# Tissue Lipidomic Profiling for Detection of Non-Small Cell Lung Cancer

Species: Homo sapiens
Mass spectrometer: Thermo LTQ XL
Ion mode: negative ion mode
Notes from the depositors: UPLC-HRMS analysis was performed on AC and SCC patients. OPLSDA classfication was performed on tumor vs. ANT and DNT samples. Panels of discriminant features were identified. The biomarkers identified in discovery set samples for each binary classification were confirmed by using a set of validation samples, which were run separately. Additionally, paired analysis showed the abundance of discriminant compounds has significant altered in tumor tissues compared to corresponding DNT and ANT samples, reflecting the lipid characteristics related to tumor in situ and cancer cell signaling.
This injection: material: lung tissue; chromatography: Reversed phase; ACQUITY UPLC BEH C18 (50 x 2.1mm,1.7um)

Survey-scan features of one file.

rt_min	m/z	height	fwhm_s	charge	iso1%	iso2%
13.31	144.990	3.1e4	26	-	-	-
13.31	225.024	3.0e4	15	-	-	-
13.35	857.606	1.8e5	34	-	-	-
13.35	1018.732	1.0e5	12	-	-	-
13.35	938.685	1.0e5	16	-	-	-
13.35	803.564	9.3e4	37	-	-	-
13.35	1170.791	8.1e4	17	-	-	-
13.35	666.058	7.7e4	73	-	-	-
13.35	906.633	6.9e4	36	-	-	-
13.35	922.506	6.7e4	27	-	-	-
13.35	698.512	6.2e4	30	-	-	-
13.35	696.613	5.4e4	14	-	-	-
13.35	821.631	5.3e4	15	-	-	-
13.35	532.924	4.9e4	30	-	-	-
13.35	880.607	4.6e4	16	-	-	-
13.35	403.263	4.6e4	11	-	-	-
13.35	901.700	4.4e4	9	-	-	-
13.35	910.650	3.8e4	33	-	-	-
13.38	925.661	4.0e5	80	-	-	-
13.38	742.574	3.8e5	14	1	41	-
13.38	767.542	2.7e5	37	1	67	-
13.38	800.607	2.3e5	17	-	-	-
13.38	716.523	2.1e5	37	-	-	-
13.38	459.326	2.0e5	26	1	31	-
13.38	818.628	1.8e5	13	1	67	-
13.38	771.636	1.6e5	22	-	-	-
13.38	815.561	1.5e5	50	-	-	-
13.38	721.501	1.0e5	23	-	-	-
13.38	1178.778	9.2e4	29	-	-	-
13.38	763.445	8.9e4	11	-	-	-
13.38	481.331	7.8e4	45	-	-	-
13.38	946.689	7.8e4	16	-	-	-
13.38	1154.775	6.4e4	11	-	-	-
13.38	381.279	6.3e4	28	-	-	-
13.38	791.597	6.2e4	32	-	-	-
13.38	793.558	4.4e4	7	-	-	-
13.38	130.049	4.3e4	27	-	-	-
13.38	1181.793	3.1e4	14	-	-	-
13.40	145.998	5.1e5	18	-	-	-
13.40	637.587	3.5e5	11	-	-	-
13.40	783.966	3.3e5	9	2	95	-
13.40	1166.777	3.0e5	9	1	49	-
13.40	843.656	2.8e5	22	-	-	-
13.40	187.941	2.1e5	27	-	-	-
13.40	840.573	1.8e5	32	1	56	-
13.40	775.949	1.7e5	27	2	59	-
13.40	768.590	1.5e5	14	-	-	-
13.40	892.605	1.3e5	26	-	-	-
13.40	792.589	1.1e5	13	-	-	-
13.40	882.622	9.9e4	23	-	-	-
13.40	893.697	7.3e4	16	-	-	-
13.40	716.556	6.2e4	31	-	-	-
13.40	890.588	5.7e4	22	-	-	-
13.40	688.588	5.5e4	34	-	-	-
13.40	747.566	5.1e4	27	-	-	-
13.44	856.606	3.5e5	29	-	-	-
13.44	640.588	2.8e5	11	1	37	-
13.44	836.541	1.8e5	37	-	-	-
13.44	1185.733	1.8e5	19	1	91	-
13.44	920.677	1.4e5	9	1	49	-
13.44	918.620	1.2e5	24	-	-	-
13.44	883.626	1.1e5	11	-	-	-
13.44	959.523	1.0e5	25	-	-	-
13.44	939.682	9.1e4	17	-	-	-
13.44	736.527	9.1e4	38	-	-	-
13.44	325.217	5.2e4	36	-	-	-
13.44	171.101	5.0e4	54	-	-	-
13.44	140.034	2.9e4	38	-	-	-
13.47	868.605	5.6e5	36	1	50	-
13.47	777.961	3.8e5	31	-	-	-
13.47	835.532	1.9e5	31	-	-	-
13.47	423.326	1.3e5	29	1	42	-
13.47	912.596	1.1e5	7	-	-	-
13.47	1179.779	8.8e4	24	-	-	-
13.47	211.153	8.3e4	11	-	-	-
13.47	762.943	7.0e4	25	-	-	-
13.47	769.951	6.6e4	29	2	79	-
13.47	744.587	5.4e4	19	-	-	-
13.47	211.404	4.2e4	10	-	-	-
13.49	866.588	3.9e5	23	1	59	-
13.49	814.559	3.5e5	48	-	-	-
13.49	861.549	2.8e5	33	1	57	-
13.49	694.625	2.5e5	9	-	-	-
13.49	802.560	2.5e5	35	-	-	-
13.49	903.716	2.4e5	11	-	-	-
13.49	920.635	1.6e5	11	-	-	-
13.49	834.527	1.3e5	30	-	-	-
13.49	700.600	9.9e4	9	-	-	-
13.49	888.565	8.5e4	23	1	68	-
13.49	801.612	8.2e4	13	-	-	-
13.49	778.616	8.1e4	9	-	-	-
13.49	893.607	7.7e4	23	-	-	-
13.49	913.582	7.5e4	32	-	-	-
13.49	703.546	6.5e4	21	-	-	-
13.49	794.604	6.4e4	21	-	-	-
13.49	762.566	6.2e4	19	-	-	-
13.49	209.009	4.2e4	21	-	-	-
13.49	111.007	4.2e4	13	-	-	-
13.53	810.527	4.6e5	35	1	54	-
13.53	1187.747	2.9e5	21	1	80	-
13.53	913.663	2.8e5	14	1	63	-
13.53	749.532	2.5e5	41	-	-	-
13.53	760.513	2.0e5	35	-	-	-
13.53	505.331	1.5e5	24	1	45	-
13.53	837.546	1.0e5	45	-	-	-
13.53	720.576	9.0e4	8	-	-	-
13.53	769.556	8.7e4	37	-	-	-
13.53	727.620	8.2e4	11	-	-	-
13.53	1161.734	7.8e4	19	-	-	-
13.53	851.634	7.8e4	18	-	-	-
13.53	458.421	6.6e4	34	-	-	-
13.56	766.538	5.7e5	36	-	-	-
13.56	742.538	5.2e5	40	1	44	-
13.56	726.543	4.7e5	43	1	49	-
13.56	746.591	4.6e5	11	1	53	17
13.56	231.931	3.6e5	28	-	-	-
13.56	668.574	3.3e5	11	1	51	34
13.56	695.594	2.8e5	11	1	54	-
13.56	785.652	2.0e5	11	1	59	-
13.56	794.569	1.9e5	38	1	61	-
13.56	684.614	1.5e5	9	1	56	-
13.56	1004.725	1.5e5	11	-	-	-
13.56	723.494	1.4e5	43	-	-	-
13.56	790.594	1.3e5	29	-	-	-
13.56	1177.798	9.0e4	11	2	78	-
13.56	215.020	6.2e4	57	-	-	-
13.56	642.559	6.2e4	11	-	-	-
13.56	671.465	5.9e4	29	-	-	-
13.56	150.990	3.2e4	9	-	-	-
13.58	313.078	5.1e5	11	-	-	-
13.58	149.008	3.4e5	11	-	-	-
13.58	166.039	1.3e5	5	-	-	-
13.58	948.704	1.2e5	27	1	79	-
13.58	297.046	1.2e5	13	-	-	-
13.58	820.642	1.1e5	16	1	74	-
13.58	314.077	1.0e5	12	-	-	-
13.58	804.631	8.5e4	48	-	-	-
13.58	224.027	8.3e4	11	-	-	-
13.58	240.058	7.6e4	6	-	-	-
13.58	241.056	7.0e4	6	-	-	-
13.62	896.675	4.3e5	9	1	47	-
13.62	699.497	1.1e5	34	-	-	-
13.62	717.526	9.2e4	45	-	-	-
13.65	863.564	5.5e5	29	1	52	-
13.65	855.658	4.7e5	24	-	-	-
13.65	838.559	3.3e5	45	1	50	-
13.65	191.019	3.0e5	27	-	-	-
13.65	790.973	2.1e5	9	2	92	-
13.65	213.004	8.5e4	64	-	-	-
13.65	868.687	8.0e4	11	-	-	-
13.65	600.498	6.9e4	30	-	-	-
13.65	828.575	5.8e4	19	-	-	-
13.65	891.598	5.2e4	30	-	-	-
13.65	135.018	5.0e4	9	-	-	-
13.65	824.577	4.8e4	7	-	-	-
13.67	812.542	4.4e5	41	1	59	-
13.67	731.577	3.1e5	11	-	-	-
13.67	136.998	2.1e5	45	-	-	-
13.67	786.599	1.9e5	9	-	-	-
13.67	772.549	1.5e5	40	-	-	-
13.67	836.613	1.4e5	13	-	-	-
13.67	778.463	1.3e5	31	2	54	-
13.67	1034.735	8.2e4	9	-	-	-
13.67	144.044	6.5e4	31	-	-	-
13.67	186.112	5.0e4	13	-	-	-
13.70	884.638	2.6e5	18	1	67	-
13.70	676.624	2.0e5	11	1	56	-
13.70	924.700	1.5e5	23	-	-	-
13.70	960.026	9.8e4	28	-	-	-
13.70	146.034	5.3e4	14	-	-	-
13.74	650.609	2.1e5	10	1	33	-
13.74	862.654	1.2e5	11	-	-	-
13.74	728.639	9.2e4	16	-	-	-
13.74	368.267	6.9e4	46	-	-	-
13.76	888.669	3.0e5	13	1	47	-
13.76	938.685	1.4e5	13	-	-	-
13.76	1005.716	1.2e5	21	1	99	-
13.76	702.513	9.9e4	49	-	-	-
13.76	161.993	4.7e4	16	-	-	-
13.79	849.661	4.6e5	12	1	40	29
13.79	214.924	2.0e5	12	-	-	-
13.79	173.156	1.4e5	12	-	-	-
13.79	812.616	1.3e5	16	-	-	-
13.79	1185.306	1.1e5	12	-	-	-
13.79	215.175	1.0e5	11	-	-	-
13.79	731.629	9.5e4	11	-	-	-
13.79	724.498	8.2e4	46	-	-	-
13.79	689.619	7.5e4	14	-	-	-
13.79	700.907	7.3e4	14	-	-	-
13.79	130.049	5.6e4	25	-	-	-
13.79	109.003	5.1e4	13	-	-	-
13.79	158.035	4.5e4	23	-	-	-
13.83	834.638	3.8e5	11	1	46	-
13.83	786.623	3.2e5	11	1	56	20
13.83	940.698	2.9e5	12	1	45	-
13.83	873.682	2.5e5	9	-	-	-
13.83	1056.732	1.8e5	12	-	-	-
13.83	133.013	1.5e5	14	-	-	-
13.83	860.606	1.4e5	9	-	-	-
13.83	1081.747	1.2e5	11	1	69	-
13.83	865.573	1.2e5	43	-	-	-
13.83	173.407	6.3e4	14	-	-	-
13.83	180.030	5.2e4	23	-	-	-
13.83	647.464	4.7e4	46	-	-	-
13.84	133.998	5.1e5	19	1	9	-
13.84	692.556	2.5e5	12	-	-	-
13.84	620.597	2.4e5	8	1	61	-
13.84	698.628	1.8e5	9	-	-	-
13.84	708.608	1.7e5	14	-	-	-
13.84	673.480	1.6e5	47	-	-	-
13.84	163.013	4.6e4	73	-	-	-
13.88	239.059	5.5e5	9	-	-	-
13.88	149.008	4.1e5	9	-	-	-
13.88	771.638	2.9e5	11	-	-	-
13.88	914.684	2.8e5	18	1	56	-
13.88	1189.762	1.6e5	12	-	-	-
13.88	1184.807	1.2e5	23	-	-	-
13.88	100.932	6.7e4	14	-	-	-
13.88	1186.737	5.7e4	34	-	-	-
13.88	700.499	5.1e4	43	-	-	-
13.88	207.050	4.3e4	27	-	-	-
13.91	852.645	5.3e5	9	1	56	-
13.91	121.003	3.9e5	35	-	-	-
13.91	774.524	1.4e5	9	-	-	-
13.91	770.605	8.9e4	11	-	-	-
13.91	882.703	7.9e4	7	-	-	-
13.91	955.700	7.7e4	7	1	63	-
13.91	819.588	6.8e4	13	-	-	-
13.91	1163.749	6.5e4	16	-	-	-
13.93	1031.731	2.2e5	20	1	72	-
13.93	982.717	1.6e5	14	-	-	-
13.93	922.651	1.3e5	16	-	-	-
13.93	959.523	7.4e4	18	-	-	-
13.93	135.018	6.4e4	38	-	-	-
13.93	147.001	5.1e4	39	-	-	-
13.93	206.019	5.0e4	25	-	-	-
13.97	664.622	5.0e4	18	-	-	-
14.00	669.623	4.3e5	9	1	30	-
14.00	864.714	7.2e4	7	-	-	-
14.00	151.997	6.9e4	71	-	-	-
14.00	141.019	5.3e4	67	-	-	-
14.00	737.610	4.6e4	11	-	-	-
14.00	218.010	4.1e4	13	-	-	-
14.02	981.714	2.0e5	16	-	-	-
14.02	701.508	1.6e5	32	-	-	-
14.02	860.648	8.9e4	11	-	-	-
14.02	951.724	6.1e4	17	-	-	-
14.02	182.018	5.2e4	18	-	-	-
14.02	988.606	4.1e4	13	-	-	-
14.02	700.907	3.4e4	11	-	-	-
14.02	154.013	3.4e4	13	-	-	-
14.06	900.705	2.9e5	16	1	60	27
14.06	813.683	8.5e4	11	-	-	-
14.06	780.631	7.4e4	12	-	-	-
14.06	905.731	6.4e4	12	-	-	-
14.06	225.061	4.6e4	14	-	-	-
14.09	670.590	5.3e5	13	1	47	31
14.09	697.609	4.1e5	12	1	42	-
14.09	712.646	4.0e5	11	1	52	-
14.09	924.708	3.1e5	10	1	59	49
14.09	224.027	9.0e4	22	-	-	-
14.09	942.698	7.8e4	14	-	-	-
14.09	723.625	6.7e4	20	-	-	-
14.11	239.059	5.8e5	9	-	-	-
14.11	165.039	5.7e5	9	-	-	-
14.11	1057.746	3.4e5	11	1	50	-
14.11	149.008	3.0e5	8	-	-	-
14.11	313.078	3.0e5	8	-	-	-
14.11	774.622	1.7e5	20	1	50	-
14.11	696.606	1.2e5	16	-	-	-
14.11	976.736	7.6e4	9	-	-	-
14.11	762.526	6.5e4	27	1	65	-
14.11	228.015	5.4e4	79	-	-	-
14.11	1002.751	5.2e4	13	-	-	-
14.11	161.993	4.9e4	146	-	-	-
14.11	473.281	4.4e4	13	-	-	-
14.11	996.730	3.7e4	12	-	-	-
14.15	814.631	2.5e5	9	1	52	-
14.15	758.606	1.8e5	11	1	42	-
14.15	835.641	1.5e5	11	-	-	-
14.15	817.646	1.0e5	13	-	-	-
14.15	1165.763	9.5e4	14	1	68	-
14.18	870.702	1.4e5	11	-	-	-
14.18	1083.761	1.2e5	14	1	86	-
14.18	652.624	7.6e4	9	-	-	-
14.18	130.039	4.8e4	63	-	-	-
14.18	1139.749	3.9e4	9	-	-	-
14.18	1022.747	3.6e4	11	-	-	-
14.18	887.562	3.0e4	14	-	-	-
14.20	678.639	3.7e5	11	1	45	-
14.20	978.752	1.1e5	16	1	68	-
14.20	943.720	8.8e4	16	1	45	-
14.20	1191.780	8.4e4	16	1	72	-
14.20	1028.768	7.8e4	14	1	83	-
14.20	116.024	7.4e4	56	-	-	-
14.20	878.662	6.7e4	12	-	-	-
14.20	146.044	3.2e4	14	-	-	-
14.24	916.700	3.7e5	13	1	56	17
14.24	683.638	1.7e5	10	-	-	-
14.24	737.641	1.2e5	15	-	-	-
14.24	890.685	1.2e5	12	-	-	-
14.24	666.059	3.8e4	75	-	-	-
14.28	1033.746	4.8e5	23	1	68	-
14.28	126.969	4.3e5	205	-	-	-
14.28	788.639	2.2e5	16	1	59	-
14.28	966.716	7.8e4	11	-	-	-
14.28	926.667	5.9e4	27	-	-	-
14.28	995.664	4.7e4	28	-	-	-
14.28	169.998	3.5e4	54	-	-	-
14.28	201.988	3.3e4	27	-	-	-
14.28	223.133	3.1e4	31	-	-	-
14.30	960.741	5.3e5	11	1	78	24
14.30	986.757	4.8e5	13	1	57	-
14.30	776.541	3.3e5	12	-	-	-
14.30	854.663	3.2e5	13	-	-	-
14.30	1059.762	2.8e5	22	1	62	-
14.30	139.005	2.6e5	55	-	-	-
14.30	957.715	2.3e5	11	1	61	-
14.30	942.716	1.4e5	14	-	-	-
14.30	955.708	1.2e5	11	-	-	-
14.30	1049.760	1.1e5	9	-	-	-
14.30	173.660	1.0e5	7	-	-	-
14.30	265.147	1.0e5	26	-	-	-
14.30	738.661	1.0e5	9	1	48	-
14.30	225.024	9.6e4	9	-	-	-
14.30	189.007	9.0e4	69	-	-	-
14.30	952.737	6.9e4	14	1	74	-
14.30	135.969	5.6e4	25	-	-	-
14.30	173.911	5.3e4	7	-	-	-
14.30	166.039	5.1e4	18	-	-	-
14.30	1074.771	5.1e4	19	-	-	-
14.30	766.655	4.9e4	9	-	-	-
14.30	237.026	4.4e4	48	-	-	-
14.30	308.098	4.3e4	53	-	-	-
14.30	387.114	3.8e4	20	-	-	-
14.30	117.927	3.1e4	25	-	-	-
14.33	145.998	4.2e5	16	-	-	-
14.33	121.003	3.2e5	194	-	-	-
14.33	126.903	2.9e5	43	-	-	-
14.33	155.008	8.3e4	31	-	-	-
14.33	691.635	6.2e4	8	-	-	-
14.33	112.196	6.2e4	9	-	-	-
14.33	733.645	6.1e4	12	-	-	-
14.33	303.232	5.8e4	25	-	-	-
14.33	112.194	5.6e4	11	-	-	-
14.33	231.999	5.4e4	29	-	-	-
14.33	159.974	4.6e4	37	-	-	-
14.37	134.893	5.2e5	16	-	-	-
14.37	288.072	7.1e4	19	-	-	-
14.37	227.020	5.2e4	78	-	-	-
14.37	234.015	3.5e4	96	-	-	-
14.37	791.652	3.2e4	13	-	-	-
14.39	1024.758	1.3e5	13	1	74	-
14.39	884.720	9.1e4	7	-	-	-
14.39	1077.733	4.1e4	9	-	-	-
14.39	724.908	3.9e4	37	-	-	-
14.39	133.039	2.9e4	44	-	-	-
14.42	900.668	5.8e5	14	1	57	16
14.42	1050.771	6.6e4	18	1	75	-
14.42	116.919	5.5e4	55	-	-	-
14.42	1123.779	5.3e4	8	-	-	-
14.42	473.281	4.8e4	34	-	-	-
14.42	209.009	4.2e4	13	-	-	-
14.42	150.888	4.0e4	38	-	-	-
14.42	231.015	3.8e4	46	-	-	-
14.42	648.913	3.5e4	47	-	-	-
14.42	746.596	3.0e4	12	-	-	-
14.46	116.927	1.7e5	53	-	-	-
14.46	688.613	1.4e5	18	1	36	-
14.46	1085.777	1.3e5	13	1	81	-
14.46	997.747	9.1e4	11	-	-	-
14.46	974.758	4.8e4	13	-	-	-
14.48	764.632	5.0e5	22	1	47	-
14.48	714.643	1.2e5	9	-	-	-
14.48	1030.783	6.2e4	19	-	-	-
14.51	1004.768	1.4e5	13	1	65	-
14.51	1023.761	7.5e4	9	-	-	-
14.51	876.707	7.0e4	5	-	-	-
14.51	902.721	5.7e4	12	1	66	-
14.51	1193.794	4.4e4	22	-	-	-
14.51	132.899	3.7e4	34	-	-	-
14.51	730.571	3.2e4	21	-	-	-
14.55	812.653	4.9e5	12	1	53	14
14.55	145.998	4.2e5	213	-	-	-
14.55	776.637	3.4e5	11	1	50	14
14.55	158.974	3.3e5	49	-	-	-
14.55	698.621	3.3e5	11	1	47	37
14.55	115.919	3.0e5	55	-	-	-
14.55	725.641	2.1e5	11	1	47	-
14.55	136.890	2.0e5	44	-	-	-
14.55	954.752	7.6e4	12	1	56	-
14.55	135.893	7.6e4	43	-	-	-
14.55	822.629	4.7e4	9	-	-	-
14.55	137.890	2.9e4	28	-	-	-
14.57	1061.775	1.6e5	24	1	74	-
14.57	980.767	1.1e5	16	1	59	-
14.57	842.661	1.1e5	9	1	57	-
14.57	1031.786	5.3e4	11	-	-	-
14.57	184.025	2.8e4	33	-	-	-
14.61	959.731	1.2e5	11	-	-	-
